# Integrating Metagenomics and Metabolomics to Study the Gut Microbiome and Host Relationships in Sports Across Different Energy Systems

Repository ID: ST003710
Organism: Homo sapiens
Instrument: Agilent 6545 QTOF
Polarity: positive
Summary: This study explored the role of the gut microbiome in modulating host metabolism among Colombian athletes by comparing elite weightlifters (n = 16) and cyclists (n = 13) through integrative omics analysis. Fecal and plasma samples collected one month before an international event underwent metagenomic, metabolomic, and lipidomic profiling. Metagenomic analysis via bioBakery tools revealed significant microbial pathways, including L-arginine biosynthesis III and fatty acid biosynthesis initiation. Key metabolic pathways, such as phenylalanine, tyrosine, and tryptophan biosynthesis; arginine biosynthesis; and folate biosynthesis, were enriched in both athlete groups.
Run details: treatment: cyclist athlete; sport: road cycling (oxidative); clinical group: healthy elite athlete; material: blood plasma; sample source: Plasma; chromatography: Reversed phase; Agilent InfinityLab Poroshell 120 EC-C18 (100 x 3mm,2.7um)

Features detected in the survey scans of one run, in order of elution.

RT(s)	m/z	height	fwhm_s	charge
23	72.946	2.8e3	17	-
23	90.958	1.2e3	21	-
31	101.941	1.8e3	3	-
32	230.891	3.4e3	4	-
33	110.071	7.8e3	6	-
33	959.965	6.1e3	4	-
35	280.092	5.4e3	5	-
35	82.945	3.8e3	6	-
37	390.991	7.5e3	4	-
37	175.119	3.9e3	7	-
37	130.097	1.4e3	8	-
38	138.055	5.6e3	3	-
38	981.180	5.5e3	3	-
38	146.118	5.1e3	3	-
38	269.048	3.8e3	6	-
38	389.973	3.3e3	4	-
38	405.946	1.7e3	5	-
39	682.064	6.5e3	4	-
39	85.029	6.4e3	4	-
39	145.050	5.9e3	3	-
39	130.050	4.5e3	13	-
39	485.359	4.1e3	3	-
39	135.044	3.5e3	3	-
39	141.040	3.4e3	4	-
39	194.118	2.6e3	3	-
39	241.155	2.5e3	3	-
39	126.030	2.4e3	4	-
39	258.110	2.4e3	5	-
39	152.009	2.3e3	3	-
39	107.049	1.8e3	4	-
39	1012.109	1.2e3	6	-
40	88.040	8.0e3	8	-
40	123.044	7.2e3	4	-
40	136.076	7.0e3	4	-
40	188.079	6.4e3	10	-
40	990.126	5.5e3	5	-
40	119.049	4.9e3	4	-
40	203.103	3.9e3	7	-
40	367.991	3.4e3	5	-
40	142.087	2.7e3	5	-
40	146.045	2.4e3	12	-
40	698.037	2.4e3	5	1
40	101.059	2.4e3	7	-
40	339.975	1.9e3	6	-
40	950.177	1.7e3	5	-
40	115.079	1.7e3	9	-
40	658.086	1.5e3	4	-
40	137.046	1.2e3	4	-
40	225.085	1.2e3	6	-
41	676.053	8.2e3	7	1
41	116.071	7.7e3	11	-
41	294.134	7.6e3	10	1
41	134.045	6.7e3	10	-
41	915.227	4.9e3	5	1
41	133.091	4.7e3	10	1
41	133.081	4.6e3	13	-
41	609.148	4.3e3	8	-
41	324.001	3.6e3	7	-
41	142.050	3.2e3	12	-
41	133.101	2.6e3	10	-
41	287.055	2.5e3	6	-
41	97.076	2.4e3	18	-
41	636.104	2.1e3	9	1
41	143.082	2.0e3	17	-
41	115.070	1.9e3	10	-
41	264.989	1.7e3	7	-
41	162.090	1.6e3	8	-
41	585.189	1.2e3	4	-
41	939.189	1.2e3	6	-
41	894.168	1.2e3	3	-
42	104.071	6.4e3	9	-
42	86.070	4.4e3	7	-
42	928.195	3.8e3	8	1
42	641.109	2.1e3	10	1
42	1005.083	1.7e3	6	1
42	351.014	1.3e3	18	-
42	217.081	1.2e3	5	-
43	983.103	5.1e3	8	-
43	691.013	3.0e3	27	-
43	129.066	2.6e3	8	-
43	872.184	2.6e3	7	1
43	271.051	1.4e3	7	-
43	289.061	1.4e3	16	-
44	231.055	1.7e3	14	-
44	155.998	1.5e3	9	-
44	158.962	1.2e3	12	-
45	243.006	4.9e3	24	-
45	189.087	3.4e3	17	-
45	99.092	2.7e3	13	-
45	342.015	1.8e3	16	-
46	235.093	6.5e3	15	1
46	98.984	5.9e3	14	-
46	984.107	3.8e3	13	1
46	647.026	1.6e3	7	-
46	136.931	1.4e3	9	-
46	84.961	1.3e3	13	-
46	111.055	1.3e3	14	-
46	132.029	1.2e3	11	-
47	171.022	2.0e3	10	-
47	258.030	1.4e3	15	-
47	305.029	1.3e3	6	-
47	96.043	1.3e3	5	-
48	133.008	7.2e3	4	-
48	133.032	6.8e3	5	-
48	224.128	6.4e3	6	-
48	114.997	6.3e3	4	-
48	113.035	5.6e3	3	-
48	112.100	5.1e3	18	-
48	142.086	3.5e3	4	-
48	367.992	2.8e3	4	1
48	130.086	2.7e3	4	-
48	174.009	2.3e3	16	-
48	284.080	2.3e3	3	-
48	150.058	2.2e3	3	-
48	110.035	2.2e3	4	-
48	199.016	1.9e3	5	-
48	348.018	1.9e3	22	-
48	139.003	1.7e3	3	-
48	142.991	1.6e3	5	-
48	166.087	1.4e3	4	-
48	111.008	1.2e3	6	-
48	262.129	1.2e3	10	-
49	104.056	1.8e3	4	-
49	344.014	1.7e3	9	-
49	300.024	1.6e3	11	-
49	350.017	1.4e3	12	-
50	103.054	8.3e3	3	-
50	109.065	7.3e3	3	-
50	527.084	6.5e3	5	1
50	137.060	4.3e3	4	-
50	108.081	4.1e3	4	-
50	819.174	4.0e3	4	-
50	692.019	3.9e3	37	-
50	105.045	2.9e3	4	-
50	117.057	2.7e3	3	-
50	157.006	2.0e3	19	-
50	329.096	1.8e3	4	-
50	121.074	1.7e3	9	-
50	113.107	1.5e3	37	-
50	111.091	1.3e3	8	-
50	261.058	1.3e3	5	-
51	107.049	8.1e3	6	-
51	114.075	6.5e3	22	-
52	116.949	1.3e3	6	-
52	92.901	1.2e3	9	-
53	229.998	1.8e3	27	-
53	86.096	1.4e3	16	-
53	663.065	1.3e3	17	1
54	241.155	4.6e3	11	-
54	136.039	4.5e3	5	-
54	300.108	2.5e3	4	-
55	108.044	4.2e3	5	-
55	154.050	3.9e3	5	-
55	276.144	3.6e3	5	-
55	110.060	2.1e3	6	-
55	693.023	1.8e3	28	-
55	72.946	1.7e3	13	-
55	140.034	1.3e3	7	-
56	142.086	2.5e3	7	-
56	257.112	2.0e3	5	-
56	345.021	1.6e3	15	-
56	477.104	6.1e3	4	1
56	148.040	2.5e3	5	-
56	346.043	1.6e3	8	-
56	122.024	1.3e3	5	-
57	769.194	1.6e3	8	-
57	139.050	1.3e3	6	-
58	85.028	2.0e3	6	-
58	286.129	1.8e3	6	-
58	97.007	1.7e3	10	-
59	114.066	5.0e3	24	-
59	159.065	3.2e3	6	-
59	144.102	3.2e3	7	-
59	100.956	1.5e3	7	-
59	130.965	1.2e3	5	-
61	262.165	4.1e3	6	-
61	170.914	1.7e3	19	-
61	108.914	1.2e3	6	-
62	115.979	1.4e3	6	-
63	166.072	3.2e3	6	-
68	293.130	8.2e3	22	-
69	72.946	2.2e3	17	-
69	247.109	1.7e3	7	-
69	110.034	1.3e3	6	-
70	151.061	4.4e3	6	-
70	294.150	1.6e3	24	-
71	106.942	2.9e3	24	-
73	121.073	1.2e3	22	-
74	101.964	1.1e3	6	-
75	90.903	1.5e3	34	-
77	97.953	1.7e3	8	-
78	132.088	4.9e3	15	-
79	120.045	2.2e3	8	-
79	240.102	1.6e3	6	-
79	118.943	1.5e3	23	-
79	84.937	1.3e3	17	-
80	136.076	3.3e3	7	-
80	192.066	1.8e3	6	-
80	102.947	1.6e3	26	-
81	146.060	5.9e3	6	-
81	112.051	4.8e3	5	1
81	209.092	2.3e3	5	-
81	117.057	1.7e3	7	-
81	119.089	1.4e3	12	-
82	118.065	8.4e3	8	-
82	121.106	5.4e3	7	-
82	149.060	2.8e3	5	-
82	95.068	1.5e3	6	-
83	105.045	8.4e3	6	1
83	131.049	6.8e3	6	-
83	102.047	6.0e3	7	-
83	121.065	5.2e3	7	-
83	105.070	4.2e3	6	-
83	79.055	2.7e3	6	-
83	511.089	2.3e3	5	-
83	104.077	2.1e3	6	-
83	104.086	1.2e3	5	-
87	122.052	1.6e3	16	-
87	353.267	1.3e3	50	-
88	290.160	1.6e3	6	-
88	80.993	1.1e3	16	-
89	99.958	1.6e3	50	-
90	293.145	2.2e3	24	-
91	79.006	1.2e3	53	-
92	160.085	6.9e3	25	-
92	106.992	3.9e3	14	-
94	114.066	1.6e3	8	-
94	73.938	1.4e3	14	-
95	73.945	6.1e3	135	-
95	105.935	4.5e3	65	-
95	118.097	1.4e3	28	-
98	67.998	1.3e3	8	-
99	130.050	1.9e3	4	-
99	220.119	1.5e3	6	-
100	181.072	6.6e3	8	1
100	331.050	1.1e3	15	-
101	138.066	2.5e3	6	-
103	88.932	7.1e3	126	-
104	229.999	1.2e3	5	-
105	180.088	3.8e3	8	-
105	99.958	1.4e3	11	-
106	384.115	2.2e3	9	-
106	303.024	1.4e3	14	-
106	176.074	1.4e3	4	-
106	86.938	1.2e3	7	-
107	187.072	1.5e3	10	-
107	959.963	1.3e3	11	-
108	93.984	1.9e3	26	-
111	173.081	2.0e3	7	-
114	315.114	1.2e3	31	-
115	72.954	2.4e3	426	-
115	118.097	1.4e3	16	-
117	160.074	3.8e3	11	-
118	143.118	1.8e3	6	-
119	91.955	1.2e3	7	-
120	98.060	3.8e3	7	-
120	89.940	2.1e3	45	-
121	135.044	4.6e3	301	-
122	72.946	2.8e3	409	-
124	148.112	1.7e3	5	-
124	165.055	1.4e3	13	-
127	106.943	2.9e3	62	-
127	90.903	1.5e3	6	-
127	73.938	1.4e3	12	-
128	99.958	1.9e3	79	-
128	99.967	1.3e3	345	-
128	195.123	1.2e3	8	-
129	195.113	4.3e3	6	1
129	63.003	1.2e3	6	-
130	70.942	2.7e3	94	-
131	87.924	1.7e3	11	-
133	60.987	7.1e3	134	-
135	118.098	1.5e3	10	-
137	55.935	2.7e3	61	-
137	116.974	1.8e3	9	-
138	160.073	2.5e3	9	-
138	121.072	1.6e3	55	-
139	118.943	1.7e3	11	-
139	170.914	1.6e3	11	-
140	97.008	1.8e3	12	-
141	184.075	1.2e3	4	-
142	114.091	1.4e3	4	-
144	71.929	4.7e3	137	-
144	77.941	1.5e3	6	-
146	959.965	1.5e3	30	-
147	222.113	1.7e3	25	-
147	160.108	1.4e3	29	-
147	136.062	1.3e3	5	-
148	116.050	3.9e3	5	-
148	105.070	3.2e3	5	-
148	550.099	2.8e3	5	1
148	141.057	2.7e3	4	-
148	77.039	2.6e3	7	-
148	147.088	2.2e3	5	-
148	128.050	1.7e3	5	-
148	140.050	1.6e3	6	-
148	409.188	1.6e3	5	-
148	754.190	1.4e3	4	-
148	116.072	1.3e3	6	-
148	91.055	1.3e3	7	-
149	189.087	5.9e3	7	-
149	103.054	4.8e3	6	-
149	127.054	4.6e3	5	-
149	189.101	4.5e3	5	-
149	463.107	3.3e3	4	-
149	158.084	2.5e3	4	-
149	157.076	2.0e3	4	-
149	243.052	1.7e3	8	-
150	132.112	2.2e3	6	-
152	118.098	1.7e3	26	-
154	75.974	1.3e3	12	-
155	959.964	1.7e3	17	-
158	75.945	2.8e3	29	-
159	294.101	1.4e3	24	-
161	132.101	1.1e3	9	-
162	132.044	1.8e3	4	-
166	122.054	1.3e3	11	-
167	160.074	1.6e3	41	-
167	90.903	1.3e3	6	-
167	82.945	1.2e3	6	-
168	118.943	1.4e3	18	-
169	485.359	1.5e3	16	1
169	303.023	1.3e3	12	-
170	302.196	1.7e3	10	-
173	134.060	1.5e3	9	-
175	132.045	1.6e3	5	-
177	146.060	3.2e3	5	-
177	144.080	2.2e3	4	-
178	118.065	2.4e3	5	-
178	117.935	1.6e3	15	-
178	72.961	1.2e3	425	-
180	97.953	1.5e3	21	-
181	197.129	5.4e3	5	-
181	122.054	1.7e3	5	-
181	102.013	1.5e3	11	-
181	103.055	1.4e3	8	-
182	120.081	2.4e3	4	-
182	121.072	1.5e3	72	-
186	70.942	2.5e3	14	-
186	77.941	1.6e3	8	-
186	116.972	1.2e3	17	-
187	162.055	1.5e3	4	-
188	190.090	1.5e3	4	-
188	128.951	1.3e3	18	-
189	113.964	3.1e3	10	-
189	91.955	1.3e3	7	-
190	88.952	1.5e3	14	-
193	118.098	1.4e3	79	-
193	180.065	1.3e3	6	-
194	95.049	4.1e3	5	-
194	202.108	2.9e3	10	-
194	202.048	2.2e3	4	-
196	71.940	2.9e3	17	-
196	123.117	2.1e3	9	-
197	302.197	1.5e3	10	-
198	102.092	3.8e3	9	-
198	174.185	2.4e3	24	-
198	193.139	1.8e3	12	-
198	316.213	1.2e3	14	-
200	287.101	6.4e3	4	-
200	303.074	3.5e3	4	-
200	265.118	2.2e3	4	-
200	129.066	2.2e3	3	-
200	84.044	2.0e3	4	-
200	136.075	1.8e3	4	-
202	327.201	1.9e3	11	-
203	160.072	1.3e3	6	-
205	114.055	2.3e3	10	-
206	225.131	1.4e3	5	-
213	114.128	6.9e3	3	-
213	340.260	1.4e3	26	-
216	599.389	1.5e3	5	-
217	146.060	3.0e3	5	-
219	371.228	2.3e3	7	-
220	388.255	2.2e3	4	-
221	280.154	4.7e3	4	-
221	116.974	1.2e3	9	-
222	156.974	1.6e3	5	-
223	161.064	1.2e3	13	-
224	97.008	1.9e3	41	-
227	98.951	1.3e3	20	-
227	120.081	1.2e3	7	-
228	346.010	3.3e3	5	-
228	194.974	1.8e3	5	-
228	121.072	1.4e3	78	-
228	197.040	1.2e3	4	-
228	123.117	1.1e3	8	-
229	599.391	3.0e3	6	1
229	85.945	2.4e3	15	-
229	102.092	2.1e3	7	-
229	71.950	1.2e3	36	-
230	107.049	3.2e3	8	-
230	87.924	1.4e3	9	-
232	98.984	1.3e3	25	-
234	432.281	4.1e3	5	1
234	415.254	2.9e3	4	-
235	99.958	2.1e3	37	-
235	97.953	1.5e3	8	-
235	173.107	1.4e3	18	-
236	77.039	1.4e3	7	-
